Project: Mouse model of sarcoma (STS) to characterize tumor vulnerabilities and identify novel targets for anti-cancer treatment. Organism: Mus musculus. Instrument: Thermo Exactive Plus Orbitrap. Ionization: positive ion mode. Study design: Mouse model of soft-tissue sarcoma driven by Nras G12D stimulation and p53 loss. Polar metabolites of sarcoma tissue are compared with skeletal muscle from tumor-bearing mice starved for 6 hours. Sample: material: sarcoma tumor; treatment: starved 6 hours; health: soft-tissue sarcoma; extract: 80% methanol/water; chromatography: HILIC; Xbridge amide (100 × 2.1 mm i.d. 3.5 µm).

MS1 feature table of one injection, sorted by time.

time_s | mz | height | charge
185 | 245.186 | 1.8e5 | 1
185 | 282.110 | 1.1e5 | -
185 | 438.322 | 1.1e5 | 1
185 | 195.062 | 8.7e4 | -
185 | 150.977 | 7.8e4 | -
185 | 487.427 | 7.1e4 | 1
185 | 362.987 | 6.6e4 | 2
185 | 504.344 | 6.3e4 | -
185 | 213.091 | 5.9e4 | -
185 | 188.023 | 5.4e4 | -
185 | 334.177 | 5.4e4 | -
185 | 570.342 | 4.7e4 | 1
185 | 211.039 | 4.0e4 | -
185 | 166.951 | 4.0e4 | -
185 | 172.046 | 3.8e4 | -
185 | 150.027 | 3.4e4 | -
185 | 419.316 | 3.3e4 | -
185 | 492.309 | 2.5e4 | -
185 | 108.044 | 2.4e4 | -
185 | 131.118 | 2.2e4 | -
186 | 154.050 | 4.9e5 | 1
186 | 560.335 | 1.1e5 | 1
186 | 120.066 | 1.1e5 | -
186 | 175.048 | 8.8e4 | -
186 | 151.062 | 7.2e4 | -
186 | 183.113 | 3.8e4 | -
186 | 436.283 | 3.6e4 | -
186 | 142.017 | 2.1e4 | -
187 | 468.309 | 4.1e5 | 1
187 | 468.346 | 1.2e5 | 1
187 | 483.647 | 1.1e5 | 3
187 | 584.335 | 1.1e5 | 1
187 | 580.434 | 9.5e4 | 1
187 | 476.276 | 8.9e4 | -
187 | 182.049 | 7.2e4 | -
187 | 142.035 | 6.9e4 | -
187 | 411.432 | 6.6e4 | 1
187 | 363.238 | 6.1e4 | -
187 | 724.967 | 5.8e4 | 2
187 | 878.570 | 5.4e4 | 1
187 | 606.450 | 5.1e4 | 1
187 | 143.082 | 4.5e4 | -
187 | 313.274 | 4.2e4 | -
187 | 165.051 | 4.0e4 | -
187 | 263.143 | 4.0e4 | -
187 | 399.347 | 3.4e4 | -
187 | 265.155 | 3.3e4 | -
187 | 388.355 | 3.0e4 | -
187 | 102.055 | 2.9e4 | -
187 | 160.097 | 2.8e4 | -
187 | 274.184 | 2.3e4 | -
187 | 219.134 | 2.1e4 | -
187 | 725.398 | 2.0e4 | -
188 | 642.437 | 4.6e5 | 1
188 | 134.081 | 9.3e4 | -
188 | 452.278 | 6.1e4 | -
188 | 237.124 | 4.4e4 | -
188 | 160.108 | 3.6e4 | -
188 | 538.423 | 3.0e4 | -
188 | 142.087 | 2.1e4 | -
190 | 125.071 | 7.4e4 | -
190 | 90.055 | 7.2e4 | -
191 | 440.314 | 1.4e5 | 1
191 | 412.306 | 1.2e5 | 1
191 | 247.043 | 9.7e4 | -
191 | 229.155 | 4.7e4 | -
191 | 484.316 | 3.6e4 | -
191 | 454.327 | 2.5e4 | -
192 | 214.038 | 4.0e4 | -
192 | 180.102 | 3.0e4 | -
192 | 174.149 | 3.0e4 | -
192 | 207.029 | 2.2e4 | -
194 | 314.233 | 2.1e5 | 1
194 | 295.166 | 5.0e4 | -
195 | 171.149 | 5.3e5 | -
195 | 242.100 | 3.4e5 | 1
195 | 249.051 | 5.7e4 | -
195 | 258.074 | 3.2e4 | -
196 | 233.073 | 9.5e4 | 1
196 | 540.367 | 6.3e4 | 1
196 | 215.043 | 3.6e4 | -
196 | 337.191 | 2.2e4 | -
198 | 388.306 | 1.8e5 | 1
198 | 113.035 | 6.6e4 | -
198 | 119.035 | 3.8e4 | -
198 | 381.189 | 3.4e4 | -
199 | 386.291 | 2.3e5 | 1
199 | 340.358 | 1.3e5 | 1
199 | 402.337 | 1.3e5 | 1
199 | 647.392 | 4.1e4 | 1
199 | 273.049 | 4.1e4 | -
199 | 89.394 | 3.6e4 | -
199 | 812.522 | 2.9e4 | 1
199 | 258.280 | 2.5e4 | -
199 | 763.455 | 2.3e4 | 1
199 | 98.024 | 2.3e4 | -
200 | 121.072 | 4.5e5 | 1
200 | 670.469 | 2.2e5 | 1
200 | 625.410 | 9.9e4 | 1
200 | 111.046 | 4.2e4 | -
